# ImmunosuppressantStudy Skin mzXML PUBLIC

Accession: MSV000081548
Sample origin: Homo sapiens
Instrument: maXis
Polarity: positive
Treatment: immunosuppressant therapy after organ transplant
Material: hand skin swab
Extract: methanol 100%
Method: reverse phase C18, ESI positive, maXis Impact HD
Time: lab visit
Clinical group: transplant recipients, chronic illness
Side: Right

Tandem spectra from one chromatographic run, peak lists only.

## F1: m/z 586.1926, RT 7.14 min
# MAJOR (> 33 %)
311.2884
# MODERATE (8–33 %)
89.0585, 133.0837, 177.1089, 312.2911
# MINOR (≤ 8 %)
87.0424, 151.1112, 155.1019, 221.1325, 283.1680, 331.1714, 377.2100, 499.3209, 583.3738

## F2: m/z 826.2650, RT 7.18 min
# MAJOR (> 33 %)
311.2939
# MODERATE (8–33 %)
133.0862, 177.1126, 312.2970
# MINOR (≤ 8 %)
87.0444, 89.0608, 117.0907, 144.0779, 178.1154, 221.1382, 265.1624, 283.1741, 377.2116, 437.2370

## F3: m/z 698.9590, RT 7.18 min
# MAJOR (> 33 %)
283.2631
# MODERATE (8–33 %)
133.0863, 284.2655, 311.2938
# MINOR (≤ 8 %)
89.0603, 144.0772, 166.0894, 177.1120, 221.1384, 285.2688, 312.2963, 333.1874, 377.2131, 421.2406

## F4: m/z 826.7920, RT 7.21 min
# MAJOR (> 33 %)
311.2961
# MODERATE (8–33 %)
89.0606, 133.0873, 177.1134, 312.3003
# MINOR (≤ 8 %)
117.0912, 166.0898, 188.1050, 210.1142, 221.1378, 283.1780, 313.3022, 377.2167, 421.2452

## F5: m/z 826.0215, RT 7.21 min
# MAJOR (> 33 %)
311.2961
# MODERATE (8–33 %)
133.0871, 177.1128, 312.2993
# MINOR (≤ 8 %)
89.0611, 166.0915, 178.1161, 221.1395, 283.1769, 313.3005, 333.1925, 377.2189, 421.2448, 823.5432

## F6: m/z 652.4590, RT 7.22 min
# MAJOR (> 33 %)
283.2647
# MODERATE (8–33 %)
133.0871, 284.2677, 311.2956
# MINOR (≤ 8 %)
89.0609, 144.0772, 177.1132, 221.1398, 283.1761, 285.2711, 312.2992, 333.1907, 377.2155, 421.2439

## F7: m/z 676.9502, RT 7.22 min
# MAJOR (> 33 %)
283.2641
# MODERATE (8–33 %)
284.2677, 311.2957
# MINOR (≤ 8 %)
89.0621, 133.0870, 175.0980, 177.1136, 283.1751, 285.2695, 312.2985, 377.2157, 421.2405, 499.3263, 551.3073

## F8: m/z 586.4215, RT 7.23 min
# MAJOR (> 33 %)
283.2661
# MODERATE (8–33 %)
284.2691
# MINOR (≤ 8 %)
89.0611, 133.0872, 177.1143, 285.2721, 333.1924, 377.2172

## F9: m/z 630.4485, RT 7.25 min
# MAJOR (> 33 %)
283.2652
# MODERATE (8–33 %)
133.0871, 284.2687, 311.2966
# MINOR (≤ 8 %)
89.0607, 177.1145, 221.1404, 283.1758, 285.2707, 312.2999, 333.1911, 377.2183, 421.2433, 443.2679

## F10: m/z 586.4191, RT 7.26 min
# MAJOR (> 33 %)
283.2645
# MODERATE (8–33 %)
284.2675
# MINOR (≤ 8 %)
89.0605, 133.0869, 177.1129, 285.2699, 333.1889, 377.2165

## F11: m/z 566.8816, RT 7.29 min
# MAJOR (> 33 %)
283.2634
# MODERATE (8–33 %)
284.2662
# MINOR (≤ 8 %)
89.0607, 133.0861, 177.1118, 285.2689, 333.1883, 377.2135

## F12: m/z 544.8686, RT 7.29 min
# MAJOR (> 33 %)
283.2636
# MODERATE (8–33 %)
284.2666
# MINOR (≤ 8 %)
89.0609, 133.0863, 177.1124, 285.2685, 333.1888, 377.2141

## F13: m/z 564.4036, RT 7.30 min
# MAJOR (> 33 %)
283.2630
# MODERATE (8–33 %)
284.2664
# MINOR (≤ 8 %)
89.0600, 95.0860, 109.1007, 121.1000, 133.0861, 177.1133, 221.1422, 283.1761, 285.2698, 311.2924, 333.1891, 377.2159

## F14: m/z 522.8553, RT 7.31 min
# MAJOR (> 33 %)
283.2634
# MODERATE (8–33 %)
284.2664
# MINOR (≤ 8 %)
89.0605, 95.0865, 133.0858, 177.1124, 285.2697, 333.1890, 377.2140

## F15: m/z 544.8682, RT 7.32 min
# MAJOR (> 33 %)
283.2630
# MODERATE (8–33 %)
284.2659
# MINOR (≤ 8 %)
89.0600, 95.0854, 109.0999, 133.0866, 177.1112, 285.2689, 333.1893, 377.2138, 421.2411, 471.2972, 525.2861

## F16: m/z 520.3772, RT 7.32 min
# MAJOR (> 33 %)
283.2632
# MODERATE (8–33 %)
284.2659
# MINOR (≤ 8 %)
89.0609, 95.0867, 109.1021, 133.0871, 177.1118, 285.2700, 333.1867, 377.2130, 421.2389

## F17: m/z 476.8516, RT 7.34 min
# MAJOR (> 33 %)
283.2628
# MODERATE (8–33 %)
284.2662
# MINOR (≤ 8 %)
89.0601, 95.0862, 109.1022, 133.0865, 177.1121, 251.0475, 285.2706, 333.1863, 377.2158, 421.2404

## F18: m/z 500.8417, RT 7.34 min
# MAJOR (> 33 %)
283.2630
# MODERATE (8–33 %)
284.2671
# MINOR (≤ 8 %)
89.0604, 95.0861, 133.0866, 177.1130, 285.2667, 333.1906, 377.2130, 421.2404, 471.2870, 481.2624

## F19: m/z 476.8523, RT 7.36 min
# MAJOR (> 33 %)
283.2629
# MODERATE (8–33 %)
284.2665
# MINOR (≤ 8 %)
93.0706, 95.0859, 109.0991, 123.1147, 133.0860, 251.0459, 285.2675, 307.1104, 377.2143, 421.2454, 441.2792, 443.2572

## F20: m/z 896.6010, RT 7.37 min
# MAJOR (> 33 %)
896.6006
# MINOR (≤ 8 %)
283.2632, 284.2665, 285.2687

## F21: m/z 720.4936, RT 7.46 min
# MAJOR (> 33 %)
311.2933, 720.4937
# MODERATE (8–33 %)
133.0860, 312.2976
# MINOR (≤ 8 %)
89.0596, 177.1124, 178.1186, 283.1754, 339.3253, 347.2559, 377.2140, 421.2390, 717.4758, 718.4858

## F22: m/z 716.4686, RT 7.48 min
# MAJOR (> 33 %)
311.2945
# MODERATE (8–33 %)
133.0862, 177.1127, 283.2628, 312.2978
# MINOR (≤ 8 %)
87.0453, 89.0608, 144.0765, 188.1019, 221.1377, 283.1763, 284.2677, 313.3007, 377.2160

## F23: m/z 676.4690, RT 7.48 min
# MAJOR (> 33 %)
311.2944, 676.4686
# MODERATE (8–33 %)
89.0600, 133.0850, 177.1136, 312.2975, 339.3239, 673.4411
# MINOR (≤ 8 %)
283.2639, 313.2973, 340.3265, 419.2215, 661.4457, 674.4493

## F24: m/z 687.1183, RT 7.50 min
# MAJOR (> 33 %)
311.2949
# MODERATE (8–33 %)
133.0865, 177.1124, 312.2975
# MINOR (≤ 8 %)
89.0613, 188.1047, 221.1396, 283.1764, 313.3011, 333.1876, 339.3248, 377.2155, 421.2429, 685.4841

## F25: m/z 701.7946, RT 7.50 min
# MAJOR (> 33 %)
311.2946
# MODERATE (8–33 %)
133.0864, 312.2965
# MINOR (≤ 8 %)
89.0614, 117.0919, 177.1120, 199.0939, 283.1757, 313.3011, 333.1873, 377.2130, 378.2160, 419.2260, 421.2384

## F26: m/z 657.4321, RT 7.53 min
# MAJOR (> 33 %)
311.2942
# MODERATE (8–33 %)
133.0861, 177.1127, 312.2968
# MINOR (≤ 8 %)
89.0611, 144.0774, 166.0894, 188.1043, 221.1372, 283.1750, 313.2968, 333.1871, 377.2130, 421.2393

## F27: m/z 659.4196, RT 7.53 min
# MAJOR (> 33 %)
311.2942
# MODERATE (8–33 %)
133.0856, 312.2970
# MINOR (≤ 8 %)
89.0594, 166.0897, 177.1118, 188.1024, 283.1758, 313.2997, 333.1888, 339.3269, 377.2145, 421.2397, 513.3394

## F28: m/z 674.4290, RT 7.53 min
# MAJOR (> 33 %)
311.2938
# MODERATE (8–33 %)
133.0857, 177.1134, 312.2974, 339.3248
# MINOR (≤ 8 %)
89.0598, 178.1138, 188.0991, 221.1392, 283.1780, 309.2779, 313.2972, 333.1899, 377.2135

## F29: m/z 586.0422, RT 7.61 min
# MAJOR (> 33 %)
311.2941
# MODERATE (8–33 %)
89.0611, 133.0862, 177.1123, 312.2973
# MINOR (≤ 8 %)
109.1023, 131.0682, 267.2646, 313.2986, 333.1801, 377.2152, 421.2397, 569.3169, 584.3839

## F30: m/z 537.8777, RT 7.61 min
# MAJOR (> 33 %)
89.0607, 133.0858, 177.1128, 311.2947, 333.1893, 377.2160, 399.2688, 421.2431, 525.2906
# MODERATE (8–33 %)
255.2296, 283.1708, 312.3009, 391.1967, 443.3015

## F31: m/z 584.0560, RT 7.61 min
# MAJOR (> 33 %)
311.2939
# MODERATE (8–33 %)
312.2981
# MINOR (≤ 8 %)
87.0441, 89.0599, 97.0677, 123.1161, 133.0844, 177.1120, 313.2976, 333.1886, 339.3250, 377.2148, 421.2434, 499.3196

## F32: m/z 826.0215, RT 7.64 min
# MAJOR (> 33 %)
311.2943, 312.2975, 826.0186
# MODERATE (8–33 %)
133.0858, 377.2132
# MINOR (≤ 8 %)
177.1099, 184.0737, 283.2645, 313.2995, 339.3245, 463.2523, 822.5474, 823.0324, 823.5420

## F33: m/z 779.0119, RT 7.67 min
# MAJOR (> 33 %)
311.2936
# MODERATE (8–33 %)
133.0858, 312.2969
# MINOR (≤ 8 %)
89.0601, 134.0896, 177.1111, 221.1374, 283.2610, 313.2983, 333.1900, 377.2114, 485.3127, 727.4093, 777.4699

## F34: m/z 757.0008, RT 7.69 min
# MAJOR (> 33 %)
311.2938
# MODERATE (8–33 %)
312.2968
# MINOR (≤ 8 %)
89.0598, 133.0860, 144.0759, 166.0894, 175.0973, 177.1121, 178.1140, 188.1025, 221.1388, 313.2999, 377.2139, 421.2408

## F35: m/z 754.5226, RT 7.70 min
# MAJOR (> 33 %)
311.2940
# MODERATE (8–33 %)
133.0854, 177.1128, 312.2976
# MINOR (≤ 8 %)
87.0438, 89.0598, 134.0885, 221.1401, 297.2751, 309.2789, 377.2128, 421.2389, 752.4794, 752.9956

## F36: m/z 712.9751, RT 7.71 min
# MAJOR (> 33 %)
311.2945
# MODERATE (8–33 %)
312.2979
# MINOR (≤ 8 %)
89.0604, 133.0864, 144.0768, 166.0898, 177.1119, 221.1384, 313.3013, 333.1883, 377.2133, 421.2400

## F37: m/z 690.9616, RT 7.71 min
# MAJOR (> 33 %)
311.2944
# MODERATE (8–33 %)
312.2977
# MINOR (≤ 8 %)
89.0606, 133.0861, 144.0769, 177.1120, 221.1392, 313.3003, 377.2145, 421.2382

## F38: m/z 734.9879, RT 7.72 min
# MAJOR (> 33 %)
311.2936
# MODERATE (8–33 %)
133.0859, 312.2976
# MINOR (≤ 8 %)
89.0605, 117.0912, 177.1099, 221.1370, 283.1757, 283.2595, 309.2791, 313.2990, 377.2143, 381.2948, 421.2411

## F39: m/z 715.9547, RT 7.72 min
# MAJOR (> 33 %)
311.2942, 715.9539
# MODERATE (8–33 %)
312.2970
# MINOR (≤ 8 %)
89.0613, 133.0865, 166.0896, 177.1111, 221.1387, 283.1739, 313.3005, 333.1860, 377.2157, 421.2403, 701.3915

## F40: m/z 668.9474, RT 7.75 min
# MAJOR (> 33 %)
311.2936
# MODERATE (8–33 %)
312.2968
# MINOR (≤ 8 %)
89.0602, 133.0857, 144.0761, 177.1114, 221.1369, 313.2990, 377.2121, 421.2396

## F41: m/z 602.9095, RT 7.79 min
# MAJOR (> 33 %)
311.2944
# MODERATE (8–33 %)
312.2977
# MINOR (≤ 8 %)
89.0604, 133.0862, 177.1124, 313.3009, 377.2144, 421.2394

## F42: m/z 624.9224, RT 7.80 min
# MAJOR (> 33 %)
311.2940
# MODERATE (8–33 %)
312.2972
# MINOR (≤ 8 %)
89.0599, 95.0866, 133.0866, 175.0934, 177.1124, 313.3014, 333.1884, 377.2136, 421.2382, 622.0275

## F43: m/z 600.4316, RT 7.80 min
# MAJOR (> 33 %)
311.2942
# MODERATE (8–33 %)
312.2971
# MINOR (≤ 8 %)
89.0604, 133.0864, 177.1118, 221.1378, 313.2998, 333.1879, 377.2141

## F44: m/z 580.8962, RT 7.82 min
# MAJOR (> 33 %)
311.2939
# MODERATE (8–33 %)
312.2972
# MINOR (≤ 8 %)
89.0606, 133.0863, 177.1112, 313.2998, 377.2137, 421.2397

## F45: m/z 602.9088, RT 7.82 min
# MAJOR (> 33 %)
311.2935
# MODERATE (8–33 %)
312.2965
# MINOR (≤ 8 %)
89.0598, 133.0859, 144.0749, 177.1131, 267.2687, 289.1588, 313.2996, 333.1861, 377.2151, 421.2361, 463.2436, 571.3783

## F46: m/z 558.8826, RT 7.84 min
# MAJOR (> 33 %)
311.2938
# MODERATE (8–33 %)
312.2967
# MINOR (≤ 8 %)
89.0605, 95.0863, 133.0857, 177.1114, 313.2997, 333.1872, 377.2138, 421.2396

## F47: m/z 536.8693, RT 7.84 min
# MAJOR (> 33 %)
311.2937
# MODERATE (8–33 %)
312.2968
# MINOR (≤ 8 %)
89.0610, 133.0854, 177.1117, 313.2996, 377.2130

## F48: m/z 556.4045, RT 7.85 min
# MAJOR (> 33 %)
311.2935
# MODERATE (8–33 %)
312.2965
# MINOR (≤ 8 %)
89.0600, 95.0857, 133.0858, 177.1119, 313.2997, 377.2136, 421.2407

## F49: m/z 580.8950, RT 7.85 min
# MAJOR (> 33 %)
311.2928
# MODERATE (8–33 %)
312.2966
# MINOR (≤ 8 %)
89.0600, 95.0871, 133.0862, 177.1103, 215.1369, 239.1513, 309.2824, 313.2996, 333.1898, 421.2415, 515.3290, 569.3153

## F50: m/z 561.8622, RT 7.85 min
# MAJOR (> 33 %)
311.2931, 561.8600
# MODERATE (8–33 %)
312.2965
# MINOR (≤ 8 %)
89.0606, 95.0854, 133.0861, 177.1122, 309.2759, 313.2993, 333.1861, 377.2141, 421.2399, 422.2357, 526.2903

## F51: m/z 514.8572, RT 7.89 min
# MAJOR (> 33 %)
311.2940
# MODERATE (8–33 %)
312.2969
# MINOR (≤ 8 %)
89.0599, 95.0861, 97.1003, 133.0860, 177.1091, 203.1784, 267.2710, 313.2986, 333.1882, 377.2141, 421.2362, 483.3294

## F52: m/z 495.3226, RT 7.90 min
# MAJOR (> 33 %)
311.2939, 495.3205
# MODERATE (8–33 %)
312.2970
# MINOR (≤ 8 %)
89.0606, 95.0863, 97.1014, 109.1001, 133.0856, 313.2995, 333.1915, 377.2159, 419.2256, 421.2423, 481.2600

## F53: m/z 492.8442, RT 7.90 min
# MAJOR (> 33 %)
311.2940
# MODERATE (8–33 %)
312.2976
# MINOR (≤ 8 %)
81.0716, 89.0588, 95.0854, 109.1004, 133.0862, 313.3013, 333.1862, 377.2144, 421.2422, 453.3407, 463.2506

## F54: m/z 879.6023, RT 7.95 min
# MAJOR (> 33 %)
879.6018
# MODERATE (8–33 %)
311.2939, 312.2976
# MINOR (≤ 8 %)
133.0857, 177.1124, 313.2994, 397.3280, 875.6464, 876.6509

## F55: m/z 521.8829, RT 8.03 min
# MAJOR (> 33 %)
117.0921, 173.1522
# MODERATE (8–33 %)
175.1359, 197.0844, 255.1568, 283.2601, 289.2383, 371.2390, 387.2684, 429.2812, 486.3398, 505.3361, 506.3348, 519.3608

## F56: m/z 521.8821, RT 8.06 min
# MAJOR (> 33 %)
115.1123, 117.0958, 145.1000, 153.1241, 173.1540, 334.3416, 377.2226, 423.2743, 487.3168, 496.2783, 503.3778, 519.3654, 520.3519, 520.3597

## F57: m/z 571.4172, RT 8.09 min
# MAJOR (> 33 %)
571.4177
# MINOR (≤ 8 %)
133.0872, 177.1156, 199.0960, 233.1116, 280.2730, 311.2938, 312.2968, 317.1277, 364.2745, 568.3741, 568.8810, 569.3620, 569.4250

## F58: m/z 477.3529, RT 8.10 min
# MAJOR (> 33 %)
311.2936, 312.2968
# MODERATE (8–33 %)
221.1171, 283.2683, 313.2994, 325.3043, 475.3339, 477.3467
# MINOR (≤ 8 %)
89.0605, 132.0074, 138.0585, 210.9898, 305.1357, 310.2784

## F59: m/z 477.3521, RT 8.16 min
# MAJOR (> 33 %)
477.3523
# MODERATE (8–33 %)
83.0553, 83.0859, 108.0549, 125.0562, 139.0778, 174.9918, 175.1182, 177.1215, 208.9835, 221.1116, 240.1164, 293.1355, 475.2729

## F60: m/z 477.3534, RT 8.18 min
# MAJOR (> 33 %)
477.3542
# MODERATE (8–33 %)
133.0501, 455.3342, 461.3456, 475.2607
# MINOR (≤ 8 %)
119.0786, 171.0104, 209.0151, 219.0984, 251.1335, 273.1534, 311.2984, 361.1823, 475.3452

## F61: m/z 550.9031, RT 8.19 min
# MAJOR (> 33 %)
115.1122, 173.1535, 311.2173
# MODERATE (8–33 %)
89.0615, 117.0901, 133.0849, 221.1394, 369.2558, 371.2408, 429.2798, 445.3117, 487.3231, 525.2849, 549.3754

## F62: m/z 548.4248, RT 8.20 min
# MAJOR (> 33 %)
115.1118, 117.0910, 133.0866, 173.1516, 175.1342, 227.1263, 546.3710
# MODERATE (8–33 %)
231.1963, 311.2163, 331.2093, 341.3045, 371.2361, 427.3052, 429.2824

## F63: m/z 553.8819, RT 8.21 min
# MAJOR (> 33 %)
553.8821
# MINOR (≤ 8 %)
117.0896, 173.1529, 255.1544, 371.2422, 387.2656, 405.2431, 427.2957, 429.2763, 447.2926, 543.3847, 544.3989, 547.3788, 551.3879

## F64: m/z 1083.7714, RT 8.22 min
# MAJOR (> 33 %)
1083.7697
# MINOR (≤ 8 %)
115.1126, 116.1160, 173.1537, 174.1595, 175.1645, 231.1961, 311.2922, 449.3300, 589.4038, 1079.8201, 1080.8217, 1081.6760, 1081.7694

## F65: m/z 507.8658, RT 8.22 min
# MAJOR (> 33 %)
89.0599, 133.0857
# MODERATE (8–33 %)
99.0413, 199.0922, 239.1423, 333.1870, 377.2085, 419.2220, 421.2362, 437.2307, 443.2930, 463.2436, 481.2616, 505.3329

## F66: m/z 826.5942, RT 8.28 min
# MAJOR (> 33 %)
822.6030, 823.6002, 824.5461, 825.0507
# MODERATE (8–33 %)
117.0909, 133.0860, 166.1014, 227.1265, 283.2639, 293.2149, 311.2927, 413.2667, 414.2779, 676.8734

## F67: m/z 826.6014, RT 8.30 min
# MAJOR (> 33 %)
822.5988, 823.6013, 824.6050
# MODERATE (8–33 %)
89.0601, 133.0882, 227.1288, 413.2632, 821.5857, 825.0524
# MINOR (≤ 8 %)
191.1260, 283.2641, 291.2150, 353.2119, 824.4360

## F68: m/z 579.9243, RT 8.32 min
# MAJOR (> 33 %)
115.1124, 117.0905, 173.1541, 233.1739, 371.2397
# MODERATE (8–33 %)
231.1962, 255.1543, 313.1984, 369.2579, 387.2717, 429.2812, 485.3389, 487.3211, 577.4069

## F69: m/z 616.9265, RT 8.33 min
# MAJOR (> 33 %)
339.3246, 340.3286
# MODERATE (8–33 %)
133.0882, 582.4030
# MINOR (≤ 8 %)
95.0858, 177.1152, 333.1720, 341.3251, 361.1952, 409.3399, 569.4153, 582.8981, 583.4052, 615.4194

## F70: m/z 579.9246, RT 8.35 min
# MAJOR (> 33 %)
115.1118, 117.0907, 173.1532, 371.2386
# MODERATE (8–33 %)
231.1962, 311.2162, 369.2611, 387.2702, 427.3029, 429.2839, 485.3448, 487.3239, 561.3964, 577.3961

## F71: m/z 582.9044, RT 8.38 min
# MAJOR (> 33 %)
582.9043
# MINOR (≤ 8 %)
173.1536, 195.0993, 231.1932, 293.1765, 311.2188, 369.2598, 371.2409, 427.2990, 429.2816, 487.3244, 505.3289, 563.3764, 581.3954

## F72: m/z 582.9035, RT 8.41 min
# MAJOR (> 33 %)
582.9039
# MINOR (≤ 8 %)
99.0412, 115.1109, 137.0971, 173.1543, 293.1747, 311.2187, 341.3083, 369.2657, 427.2982, 429.2860, 487.3221, 563.3846, 581.3995

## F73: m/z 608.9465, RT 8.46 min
# MAJOR (> 33 %)
117.0914, 173.1537
# MODERATE (8–33 %)
115.1118, 231.1958, 233.1709, 262.2524, 283.2614, 369.2670, 387.2684, 429.2838, 485.3463, 505.3322, 606.3912, 606.4366

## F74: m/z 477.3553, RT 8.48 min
# MAJOR (> 33 %)
477.3558
# MODERATE (8–33 %)
98.9803, 101.0595, 133.0690, 167.1528, 184.8915, 245.1580, 321.1691, 333.1852, 351.1790
# MINOR (≤ 8 %)
127.0738, 135.0867, 283.2695, 475.3386

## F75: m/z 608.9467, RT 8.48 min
# MAJOR (> 33 %)
115.1121, 117.0925, 173.1536
# MODERATE (8–33 %)
175.1336, 231.1950, 233.1769, 289.2400, 311.2193, 313.1984, 369.2622, 371.2412, 427.3031, 429.2821, 505.3347

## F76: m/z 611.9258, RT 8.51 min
# MAJOR (> 33 %)
611.9263
# MINOR (≤ 8 %)
115.1120, 173.1544, 174.1569, 289.2375, 311.2225, 369.2614, 371.2392, 429.2839, 447.2926, 485.3450, 488.3358, 543.3912, 545.3614

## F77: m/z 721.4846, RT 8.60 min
# MAJOR (> 33 %)
719.4984, 721.4857
# MODERATE (8–33 %)
211.0915, 227.1277, 249.1505, 265.1460, 311.2932, 447.2895, 533.3784, 718.4880, 718.5455
# MINOR (≤ 8 %)
377.1906, 535.3735, 717.4830

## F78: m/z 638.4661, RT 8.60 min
# MAJOR (> 33 %)
115.1105, 117.0914, 173.1523, 174.1553, 195.1010, 231.1950, 311.2955, 369.2624, 371.2435, 429.2787, 445.3127, 635.4445, 636.4454, 636.9370

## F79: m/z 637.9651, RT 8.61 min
# MAJOR (> 33 %)
117.0914, 173.1532, 371.2372, 635.4512
# MODERATE (8–33 %)
115.1114, 231.1934, 233.1736, 311.2166, 369.2590, 427.3000, 429.2842, 544.3832, 601.4243, 636.4636

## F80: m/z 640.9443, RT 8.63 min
# MAJOR (> 33 %)
640.9447
# MINOR (≤ 8 %)
115.1133, 117.0909, 173.1532, 231.1948, 311.2181, 369.2607, 371.2415, 387.2693, 427.2992, 429.2804, 487.3247, 505.3368, 638.4471

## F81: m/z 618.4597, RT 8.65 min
# MAJOR (> 33 %)
117.0909, 331.1556, 333.1664, 335.1823, 336.1858, 411.3617, 533.3808, 615.4153, 615.4587
# MODERATE (8–33 %)
147.1173, 165.0931, 189.1112, 361.1933, 540.0037

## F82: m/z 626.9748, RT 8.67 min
# MAJOR (> 33 %)
115.1122, 117.0907, 173.1534, 371.2376
# MODERATE (8–33 %)
175.1320, 231.1964, 233.1746, 313.1975, 345.2044, 369.2592, 429.2809, 487.3215, 543.3923, 561.3938

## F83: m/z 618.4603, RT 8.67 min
# MAJOR (> 33 %)
117.0904, 333.1688, 335.1811, 615.4800
# MODERATE (8–33 %)
175.1362, 183.1055, 233.1148, 291.1898, 331.9499, 334.1702, 411.3609, 415.2349, 540.0084, 615.4183

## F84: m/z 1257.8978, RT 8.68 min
# MAJOR (> 33 %)
1257.8983
# MODERATE (8–33 %)
173.1525
# MINOR (≤ 8 %)
115.1111, 117.0926, 174.1576, 175.1358, 231.1956, 232.2019, 233.1755, 249.2042, 1252.9449, 1253.9510, 1254.9475, 1255.9305

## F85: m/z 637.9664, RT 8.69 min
# MAJOR (> 33 %)
115.1123, 173.1536
# MODERATE (8–33 %)
117.0909, 175.1325, 231.1946, 233.1739, 311.2197, 369.2599, 371.2406, 387.2691, 429.2808, 445.3110, 545.3654, 621.4205

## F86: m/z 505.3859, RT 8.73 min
# MAJOR (> 33 %)
505.3855
# MINOR (≤ 8 %)
99.0297, 125.0586, 167.1036, 171.0993, 171.1358, 263.1624, 311.2916, 312.3088, 315.3033, 487.5966, 503.2823, 503.3734, 503.8373

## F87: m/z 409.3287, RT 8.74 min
# MAJOR (> 33 %)
409.3293
# MINOR (≤ 8 %)
109.1045, 137.0938, 151.0956, 152.9666, 161.0953, 171.1256, 175.1504, 181.1226, 250.1625, 253.1894, 339.1549, 369.1522, 407.2337

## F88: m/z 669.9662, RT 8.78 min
# MAJOR (> 33 %)
669.9666
# MINOR (≤ 8 %)
115.1118, 173.1532, 231.1951, 311.2187, 367.3540, 371.2395, 411.3593, 427.3006, 429.2829, 445.3127, 487.3227, 543.3862, 666.9589

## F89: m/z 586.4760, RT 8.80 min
# MAJOR (> 33 %)
317.1712, 318.1754, 586.4744
# MODERATE (8–33 %)
111.0827, 117.0902, 123.1221, 137.0937, 245.1348, 263.1755, 283.2637, 305.1714, 319.1809, 349.2668, 583.8793

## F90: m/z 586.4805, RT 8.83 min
# MAJOR (> 33 %)
317.1728, 367.3568, 411.3611, 586.4736
# MODERATE (8–33 %)
101.0617, 175.1324, 233.2306, 303.1551, 305.1710, 368.3588, 412.3601, 583.3829, 583.8823, 584.4707

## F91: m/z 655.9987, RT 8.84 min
# MAJOR (> 33 %)
115.1129, 173.1537
# MODERATE (8–33 %)
117.0919, 175.1327, 231.1952, 233.1737, 311.2198, 369.2628, 371.2374, 401.2295, 411.3637, 429.2832, 485.3453, 487.3257
